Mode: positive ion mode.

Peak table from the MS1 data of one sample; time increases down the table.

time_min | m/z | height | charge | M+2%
16.19 | 555.538 | 2.7e1 | - | -
16.19 | 494.446 | 2.4e1 | - | -
16.19 | 584.562 | 2.2e1 | - | -
16.19 | 645.563 | 1.9e1 | - | -
16.20 | 616.530 | 4.6e1 | - | -
16.20 | 602.523 | 4.2e1 | - | -
16.20 | 660.589 | 4.2e1 | - | -
16.20 | 595.553 | 3.8e1 | - | -
16.20 | 686.611 | 2.6e1 | - | -
16.20 | 485.311 | 1.6e1 | - | -
16.21 | 608.568 | 7.4e1 | - | -
16.21 | 566.525 | 7.3e1 | - | -
16.21 | 604.540 | 6.6e1 | - | -
16.21 | 536.482 | 6.4e1 | - | -
16.21 | 565.522 | 3.7e1 | - | -
16.21 | 441.278 | 3.4e1 | - | -
16.21 | 103.960 | 2.7e1 | - | -
16.21 | 186.148 | 1.5e1 | - | -
16.21 | 185.112 | 1.4e1 | - | -
16.22 | 614.538 | 3.7e1 | - | -
16.22 | 664.631 | 3.2e1 | - | -
16.22 | 658.571 | 3.1e1 | - | -
16.22 | 145.954 | 2.8e1 | - | -
16.22 | 506.444 | 1.9e1 | - | -
16.22 | 602.376 | 1.6e1 | - | -
16.23 | 634.579 | 6.4e1 | - | -
16.23 | 576.508 | 6.3e1 | - | -
16.23 | 630.543 | 4.0e1 | - | -
16.23 | 621.390 | 2.6e1 | - | -
16.23 | 111.524 | 2.3e1 | - | -
16.24 | 577.510 | 4.2e1 | - | -
16.24 | 551.493 | 3.1e1 | - | -
16.24 | 273.162 | 2.8e1 | - | -
16.24 | 690.622 | 2.6e1 | - | -
16.24 | 514.495 | 1.5e1 | - | -
16.25 | 638.613 | 5.4e1 | - | -
16.25 | 548.490 | 3.9e1 | - | -
16.25 | 591.518 | 3.2e1 | - | -
16.25 | 653.634 | 1.9e1 | - | -
16.25 | 673.612 | 1.7e1 | - | -
16.25 | 550.498 | 5.8e1 | - | -
16.25 | 623.583 | 2.5e1 | - | -
16.25 | 647.592 | 2.5e1 | - | -
16.25 | 698.605 | 2.2e1 | - | -
16.26 | 582.552 | 6.4e1 | - | -
16.26 | 614.520 | 4.1e1 | - | -
16.26 | 534.467 | 3.9e1 | - | -
16.26 | 619.553 | 3.2e1 | - | -
16.26 | 600.499 | 3.1e1 | - | -
16.26 | 226.950 | 2.8e1 | - | -
16.27 | 636.598 | 5.6e1 | - | -
16.27 | 648.600 | 5.6e1 | - | -
16.27 | 562.496 | 5.4e1 | - | -
16.27 | 577.518 | 4.2e1 | - | -
16.27 | 526.504 | 3.4e1 | - | -
16.27 | 666.637 | 2.8e1 | - | -
16.27 | 700.622 | 2.8e1 | - | -
16.27 | 182.188 | 2.6e1 | - | -
16.27 | 571.458 | 1.7e1 | - | -
16.28 | 184.985 | 4.4e1 | - | -
16.28 | 588.514 | 4.3e1 | - | -
16.28 | 644.565 | 4.1e1 | - | -
16.28 | 652.632 | 3.6e1 | - | -
16.28 | 657.556 | 1.5e1 | - | -
16.29 | 578.518 | 6.3e1 | - | -
16.29 | 607.561 | 4.3e1 | - | -
16.29 | 672.584 | 3.0e1 | - | -
16.29 | 565.511 | 3.0e1 | - | -
16.29 | 563.484 | 2.7e1 | - | -
16.29 | 631.561 | 2.4e1 | - | -
16.29 | 541.522 | 1.9e1 | - | -
16.29 | 136.028 | 1.5e1 | - | -
16.30 | 618.555 | 6.3e1 | - | -
16.30 | 141.962 | 4.6e1 | - | -
16.30 | 537.486 | 2.6e1 | - | -
16.30 | 319.281 | 2.6e1 | - | -
16.30 | 702.651 | 2.3e1 | - | -
16.30 | 684.590 | 2.0e1 | - | -
16.30 | 639.626 | 1.9e1 | - | -
16.30 | 969.596 | 1.8e1 | - | -
16.30 | 521.457 | 1.8e1 | - | -
16.30 | 145.959 | 1.8e1 | - | -
16.30 | 598.584 | 1.7e1 | - | -
16.30 | 630.549 | 3.9e1 | - | -
16.30 | 510.461 | 3.6e1 | - | -
16.30 | 534.457 | 3.4e1 | - | -
16.30 | 337.312 | 2.6e1 | - | -
16.30 | 496.304 | 2.6e1 | - | -
16.30 | 703.651 | 2.0e1 | - | -
16.30 | 110.019 | 1.4e1 | - | -
16.31 | 582.557 | 5.9e1 | - | -
16.31 | 609.570 | 4.8e1 | - | -
16.31 | 522.471 | 4.1e1 | - | -
16.31 | 182.968 | 3.4e1 | - | -
16.31 | 569.538 | 2.4e1 | - | -
16.31 | 506.423 | 2.0e1 | - | -
16.31 | 544.448 | 1.6e1 | - | -
16.31 | 623.261 | 1.4e1 | - | -
16.32 | 606.554 | 8.0e1 | - | -
16.32 | 144.985 | 7.5e1 | - | -
